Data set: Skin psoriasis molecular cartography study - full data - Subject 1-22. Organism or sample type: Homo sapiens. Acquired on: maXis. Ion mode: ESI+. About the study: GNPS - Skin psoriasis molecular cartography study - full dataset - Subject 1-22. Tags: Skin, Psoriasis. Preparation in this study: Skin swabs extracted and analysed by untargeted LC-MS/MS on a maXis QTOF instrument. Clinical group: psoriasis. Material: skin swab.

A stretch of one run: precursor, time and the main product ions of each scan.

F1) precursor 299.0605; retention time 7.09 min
# ProductMz | Relative [%]
167.0994 | 2
175.1372 | 5
192.9831 | 3
197.0062 | 3
205.0183 | 4
209.0126 | 4
223.0247 | 4
224.0311 | 4
225.0372 | 3
226.0406 | 3
227.0457 | 4
229.9860 | 4
239.2511 | 2
243.2123 | 3
248.9901 | 10
249.9830 | 6
252.9630 | 4
256.2651 | 3
257.2666 | 4
260.0605 | 1
265.0168 | 20
266.0258 | 5
266.9981 | 17
267.9984 | 8
269.0002 | 7
270.9496 | 3
281.0530 | 5
281.1422 | 2
282.0565 | 4
283.0266 | 29
283.1358 | 4
284.0258 | 12
285.0248 | 4
286.0013 | 3
286.0316 | 7
299.0586 | 100

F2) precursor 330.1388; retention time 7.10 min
# ProductMz | Relative [%]
157.0977 | 5
163.1482 | 4
207.0234 | 5
209.0170 | 4
222.0366 | 4
225.0494 | 9
226.0419 | 4
227.0231 | 5
237.1306 | 6
239.2311 | 10
248.9913 | 4
265.0161 | 9
267.0033 | 6
271.0896 | 3
271.2051 | 5
281.0522 | 6
283.0302 | 16
283.0634 | 2
283.9728 | 3
299.0593 | 100
300.0607 | 21
301.0569 | 16
313.1075 | 4
313.2709 | 17
313.3270 | 3
315.0945 | 11

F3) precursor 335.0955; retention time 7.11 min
# ProductMz | Relative [%]
121.0957 | 4
225.0415 | 100
226.0449 | 8
227.0318 | 7
229.0271 | 5
230.8691 | 3
240.2555 | 4
243.0512 | 5
249.1384 | 5
259.2448 | 4
265.1164 | 4
279.1472 | 3
289.1306 | 2
295.0981 | 8
295.1983 | 4
296.0999 | 3
316.2836 | 4
317.1937 | 2
333.2767 | 6

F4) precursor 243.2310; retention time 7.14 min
# ProductMz | Relative [%]
85.1011 | 18
95.0837 | 19
97.0987 | 15
133.0783 | 19
137.1324 | 16
167.1445 | 11
241.2071 | 7
243.2287 | 100

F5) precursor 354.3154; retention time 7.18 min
# ProductMz | Relative [%]
95.0159 | 12
99.0610 | 10
117.0698 | 14
125.1362 | 13
128.0983 | 11
145.1000 | 16
148.0848 | 10
177.1255 | 14
222.0592 | 11
223.2410 | 9
227.1287 | 11
251.0132 | 16
251.1635 | 6
251.2711 | 15
259.2321 | 9
266.2337 | 13
267.2551 | 8
268.2319 | 3
279.1100 | 12
285.0685 | 8
289.2604 | 9
295.1649 | 8
299.0820 | 16
300.0667 | 12
313.1753 | 10
313.2951 | 36
314.2905 | 6
315.2863 | 12
331.3017 | 87
332.3065 | 20
349.3005 | 13
350.3039 | 8
352.0432 | 3
354.3150 | 100

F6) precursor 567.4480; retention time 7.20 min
# ProductMz | Relative [%]
89.0598 | 16
117.0867 | 9
133.0867 | 23
161.1220 | 15
165.0907 | 17
175.0943 | 11
177.1062 | 23
219.1750 | 11
221.1400 | 15
226.9994 | 14
238.1012 | 10
253.1087 | 13
271.1419 | 13
275.1475 | 12
281.3137 | 10
283.1727 | 25
285.2773 | 25
310.3225 | 17
316.2407 | 9
329.3110 | 26
335.2023 | 14
357.2269 | 11
360.9612 | 9
371.2294 | 17
373.3041 | 11
407.2290 | 10
434.3062 | 12
446.2499 | 13
463.2985 | 10
479.3835 | 10
519.2489 | 12
521.2877 | 8
549.3683 | 9
553.4330 | 11
565.5735 | 23
567.4401 | 100

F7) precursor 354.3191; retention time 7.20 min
# ProductMz | Relative [%]
93.0328 | 17
107.0882 | 12
114.0918 | 11
117.0736 | 17
133.1036 | 10
149.0981 | 11
161.1060 | 17
189.1208 | 10
191.1468 | 15
199.1478 | 11
209.1337 | 10
218.9298 | 7
246.0455 | 9
275.2039 | 8
285.2798 | 10
295.1501 | 9
297.2931 | 12
299.0545 | 18
301.0564 | 10
301.1639 | 13
313.2925 | 49
331.3078 | 74
332.3008 | 9
333.2974 | 15
349.3076 | 14
351.3209 | 5
354.3146 | 100

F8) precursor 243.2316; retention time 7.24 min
# ProductMz | Relative [%]
95.0846 | 6
103.0789 | 8
135.0952 | 4
145.1243 | 4
154.9742 | 6
173.0908 | 2
177.1592 | 7
221.9962 | 5
223.2062 | 7
243.2291 | 100

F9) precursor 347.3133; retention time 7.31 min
# ProductMz | Relative [%]
89.0606 | 61
133.0844 | 29
151.0949 | 100
152.0949 | 15
183.0919 | 14
213.0988 | 5
292.2370 | 19
316.1935 | 14
345.1534 | 3
345.2033 | 19

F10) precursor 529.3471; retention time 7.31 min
# ProductMz | Relative [%]
117.0966 | 8
127.1184 | 9
134.1028 | 14
161.0989 | 7
193.0809 | 7
201.1246 | 7
221.1626 | 9
232.1421 | 9
233.1076 | 20
247.1708 | 12
279.2341 | 7
301.1633 | 10
313.2108 | 15
315.2260 | 8
326.2790 | 10
341.2154 | 7
345.1922 | 8
345.2256 | 7
383.2918 | 10
387.2437 | 7
397.2707 | 100
398.2708 | 14
411.2611 | 9
411.2912 | 11
425.2982 | 7
439.3014 | 10
444.3020 | 7
453.3010 | 9
455.3093 | 10
472.3013 | 7
477.3556 | 13
491.0027 | 7
497.3486 | 7
499.3272 | 8
527.3307 | 11
529.3482 | 89

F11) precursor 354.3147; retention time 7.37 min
# ProductMz | Relative [%]
87.0281 | 9
100.0734 | 10
101.0402 | 9
113.0278 | 16
115.0547 | 6
117.0681 | 11
120.0019 | 4
131.0828 | 11
141.0931 | 7
159.1198 | 8
181.0747 | 9
201.1696 | 10
212.2002 | 11
237.1980 | 8
239.2334 | 5
243.2157 | 8
264.2383 | 8
271.1634 | 8
275.2405 | 8
293.2134 | 7
298.2011 | 11
301.2570 | 6
311.2852 | 5
313.2938 | 11
318.1561 | 6
331.3032 | 96
332.1920 | 3
332.3045 | 29
333.2408 | 2
336.3214 | 12
337.2485 | 9
349.3007 | 7
349.3268 | 5
354.3188 | 100

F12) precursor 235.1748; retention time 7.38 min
# ProductMz | Relative [%]
86.0968 | 100
194.9792 | 29

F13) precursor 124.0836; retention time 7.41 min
# ProductMz | Relative [%]
123.0649 | 2
123.0762 | 2
124.0358 | 16
124.0853 | 100

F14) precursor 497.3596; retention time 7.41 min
# ProductMz | Relative [%]
168.0413 | 2
179.1449 | 2
187.0722 | 2
195.0988 | 3
205.0923 | 5
207.1017 | 3
217.1176 | 3
218.1524 | 3
219.1661 | 3
227.1234 | 2
232.1997 | 2
247.1635 | 3
250.1146 | 4
282.0132 | 2
284.1747 | 2
303.1939 | 3
314.2185 | 2
347.2573 | 2
356.2608 | 2
371.3198 | 3
381.2730 | 10
382.2779 | 6
409.1984 | 3
421.3152 | 2
439.3245 | 3
463.1911 | 2
465.3367 | 4
466.3401 | 2
477.3265 | 3
479.3945 | 3
480.3456 | 3
481.3487 | 4
493.4725 | 2
494.2540 | 2
495.3417 | 13
497.3583 | 100

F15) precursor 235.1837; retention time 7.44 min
# ProductMz | Relative [%]
86.0997 | 100

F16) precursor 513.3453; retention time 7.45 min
# ProductMz | Relative [%]
123.0461 | 51
139.0407 | 55
183.1071 | 50
191.1006 | 37
197.0551 | 50
208.1071 | 64
217.1094 | 36
245.1185 | 45
257.1473 | 45
300.2638 | 50
310.2253 | 76
313.2261 | 37
340.2319 | 39
341.1911 | 47
347.2135 | 39
351.2178 | 50
361.2432 | 51
371.2701 | 72
372.2441 | 56
381.2744 | 69
382.2865 | 51
393.2689 | 49
397.2647 | 67
398.2981 | 39
409.3102 | 35
413.2646 | 40
416.2739 | 54
424.2726 | 46
455.3316 | 42
477.0846 | 35
479.3517 | 35
479.4104 | 45
496.3300 | 35
510.3517 | 47
511.3242 | 36
511.3692 | 100

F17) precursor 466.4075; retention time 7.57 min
# ProductMz | Relative [%]
89.0588 | 4
111.0856 | 3
133.0863 | 5
134.0937 | 4
163.1147 | 3
184.9494 | 3
195.1149 | 2
222.1373 | 3
223.1333 | 4
236.2446 | 2
239.1478 | 11
240.1485 | 6
240.2373 | 3
299.2938 | 7
343.3341 | 2
379.2506 | 2
382.3485 | 2
396.2802 | 3
413.2619 | 3
423.3485 | 4
427.3730 | 3
432.3735 | 3
433.2662 | 3
449.3825 | 100
450.3875 | 18
451.2102 | 3
451.3796 | 8
466.4109 | 11

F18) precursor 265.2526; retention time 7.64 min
# ProductMz | Relative [%]
95.0817 | 9
97.1009 | 11
111.1151 | 6
125.0979 | 10
151.1419 | 2
164.1620 | 7
208.1396 | 6
247.2401 | 28
248.2322 | 4
259.1172 | 4
263.1183 | 9
265.2499 | 100

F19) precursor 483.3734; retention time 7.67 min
# ProductMz | Relative [%]
97.0952 | 2
98.1057 | 3
111.0175 | 2
113.0673 | 3
113.1318 | 3
131.0678 | 3
133.0906 | 2
161.0994 | 3
169.0884 | 4
190.1061 | 2
192.1329 | 3
210.1106 | 5
214.1656 | 3
227.1210 | 4
231.0942 | 2
242.1581 | 2
243.1273 | 3
249.1996 | 2
283.1808 | 3
289.1544 | 3
299.2660 | 2
317.2484 | 2
319.2503 | 3
321.2335 | 2
393.2101 | 2
436.3777 | 3
439.3281 | 2
447.1573 | 2
463.3388 | 2
466.3640 | 2
467.3803 | 2
480.3681 | 2
480.4106 | 2
481.2644 | 2
481.3621 | 77
483.3732 | 100

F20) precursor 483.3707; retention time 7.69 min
# ProductMz | Relative [%]
97.1025 | 6
101.0571 | 3
107.0885 | 3
109.1005 | 3
123.0373 | 4
179.1005 | 2
187.1044 | 3
189.1063 | 6
190.1123 | 2
206.0856 | 3
256.1233 | 1
261.0778 | 1
273.1377 | 2
276.1746 | 2
295.1927 | 2
300.8053 | 2
311.2916 | 2
337.9496 | 1
381.3066 | 1
401.3443 | 2
448.3905 | 2
467.3631 | 1
477.2386 | 1
481.2706 | 3
481.3645 | 47
481.4869 | 2
483.3707 | 100

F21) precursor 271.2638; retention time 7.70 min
# ProductMz | Relative [%]
85.1032 | 65
171.0995 | 69
187.1690 | 65
191.9974 | 100
207.0719 | 32
216.2088 | 68
217.8081 | 27
231.1294 | 68
233.0000 | 35
253.1426 | 65
269.2413 | 54

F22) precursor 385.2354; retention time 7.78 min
# ProductMz | Relative [%]
93.1046 | 28
138.1315 | 85
266.9952 | 82
273.2488 | 80
275.2798 | 88
287.2346 | 60
324.3310 | 40
340.1383 | 65
365.3291 | 98
366.3183 | 43
369.1187 | 53
369.3362 | 68
383.1078 | 75
383.1976 | 70
383.3187 | 100

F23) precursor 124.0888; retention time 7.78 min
# ProductMz | Relative [%]
122.0955 | 3
124.0866 | 100

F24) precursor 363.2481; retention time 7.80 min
# ProductMz | Relative [%]
99.1143 | 24
149.0209 | 100
150.0177 | 15
164.0770 | 25
203.0178 | 7
247.1316 | 60
257.1352 | 7
270.3319 | 4

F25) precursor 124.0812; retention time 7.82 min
# ProductMz | Relative [%]
123.0955 | 5
124.0358 | 18
124.0870 | 100
124.1599 | 1

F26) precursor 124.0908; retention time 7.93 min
# ProductMz | Relative [%]
98.9818 | 1
124.0873 | 100

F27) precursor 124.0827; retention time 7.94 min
# ProductMz | Relative [%]
96.0807 | 1
124.0849 | 100

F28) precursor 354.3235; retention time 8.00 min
# ProductMz | Relative [%]
89.0421 | 3
99.0609 | 6
107.0509 | 2
111.1158 | 4
113.0767 | 5
113.1315 | 3
116.1119 | 3
117.0719 | 4
118.0761 | 2
127.1135 | 3
131.0882 | 4
132.0855 | 3
142.1078 | 3
147.0830 | 7
167.1758 | 3
193.0793 | 3
205.1909 | 3
245.1974 | 3
265.2480 | 3
284.2926 | 5
289.2471 | 3
296.2784 | 5
301.2554 | 2
303.2845 | 4
313.1725 | 2
313.2884 | 18
314.2865 | 8
315.3007 | 2
320.3008 | 3
331.1784 | 2
331.3024 | 100
332.2666 | 2
332.3038 | 32
333.3069 | 4
349.3203 | 5
350.3174 | 4

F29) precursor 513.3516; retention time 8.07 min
# ProductMz | Relative [%]
94.0713 | 16
117.0691 | 11
123.0420 | 10
141.0513 | 5
203.1246 | 12
209.0662 | 12
235.1973 | 13
251.0458 | 11
261.1421 | 12
268.2708 | 9
274.2749 | 15
293.9409 | 7
295.9438 | 4
297.2094 | 15
298.2244 | 17
327.1562 | 10
330.2472 | 13
339.2228 | 24
340.2126 | 8
341.2453 | 12
411.2432 | 7
439.2763 | 9
442.3054 | 17
469.3950 | 12
478.3532 | 12
479.3677 | 6
479.4096 | 3
481.3155 | 9
495.4495 | 12
511.2359 | 10
511.3365 | 11
511.4070 | 10
513.3502 | 100

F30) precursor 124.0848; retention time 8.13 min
# ProductMz | Relative [%]
96.1114 | 2
107.0589 | 1
124.0863 | 100

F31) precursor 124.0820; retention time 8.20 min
# ProductMz | Relative [%]
83.0654 | 100

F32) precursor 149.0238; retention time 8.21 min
# ProductMz | Relative [%]
148.0883 | 17
149.0225 | 100
149.0784 | 19
149.1074 | 11

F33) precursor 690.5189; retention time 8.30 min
# ProductMz | Relative [%]
138.1353 | 3
149.1324 | 4
169.0376 | 2
173.1077 | 3
181.0805 | 5
187.0926 | 3
213.1089 | 3
219.0936 | 3
233.1230 | 3
253.1437 | 4
265.1004 | 3
267.1802 | 4
305.1616 | 3
311.1529 | 3
339.1272 | 3
348.2214 | 3
381.2247 | 2
393.2216 | 3
405.2165 | 3
425.3860 | 4
461.3152 | 2
469.0863 | 3
493.3399 | 3
499.8733 | 4
511.4032 | 4
517.3667 | 3
547.3652 | 4
580.4570 | 3
598.7525 | 4
654.7098 | 3
673.5480 | 3
679.4548 | 3
687.4773 | 5
687.5304 | 4
688.4833 | 4
690.5245 | 100

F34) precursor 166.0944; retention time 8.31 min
# ProductMz | Relative [%]
107.0571 | 10
124.0853 | 51
148.0843 | 20
166.0973 | 100

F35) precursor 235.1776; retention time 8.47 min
# ProductMz | Relative [%]
86.0958 | 26
108.9101 | 2
167.0554 | 3
217.0464 | 3
233.1973 | 4
235.1814 | 100

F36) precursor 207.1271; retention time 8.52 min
# ProductMz | Relative [%]
119.0878 | 9
149.0870 | 6
165.1149 | 28
166.0994 | 13
189.0992 | 14
207.1235 | 100

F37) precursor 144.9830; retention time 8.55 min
# ProductMz | Relative [%]
102.0656 | 12
103.9537 | 11
104.0450 | 48
121.9657 | 100
123.9646 | 3
131.9589 | 22
144.9813 | 69

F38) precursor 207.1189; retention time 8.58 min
# ProductMz | Relative [%]
124.0887 | 11
146.0570 | 4
147.0401 | 4
148.0918 | 8
149.0756 | 4
165.1110 | 40
166.0982 | 18
166.1350 | 1
179.1446 | 4
187.0922 | 6
192.1131 | 2
207.1205 | 100

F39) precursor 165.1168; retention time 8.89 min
# ProductMz | Relative [%]
120.0852 | 16
124.0854 | 100
125.0804 | 15
148.0828 | 32

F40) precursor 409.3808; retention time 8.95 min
# ProductMz | Relative [%]
101.1176 | 6
107.0902 | 13
113.0643 | 12
121.0877 | 5
121.1030 | 8
135.1161 | 15
147.1169 | 7
153.0447 | 4
165.1551 | 7
183.1319 | 7
191.1767 | 19
217.1911 | 11
223.0966 | 8
235.2372 | 7
243.2068 | 7
245.2303 | 8
246.2284 | 7
247.2546 | 9
251.1489 | 6
271.2395 | 6
286.2557 | 8
287.9234 | 9
292.1519 | 11
325.2816 | 15
325.3102 | 9
327.3067 | 6
349.1512 | 7
350.3480 | 14
352.3090 | 7
406.2879 | 8
407.1687 | 15
407.2409 | 8
409.3838 | 100
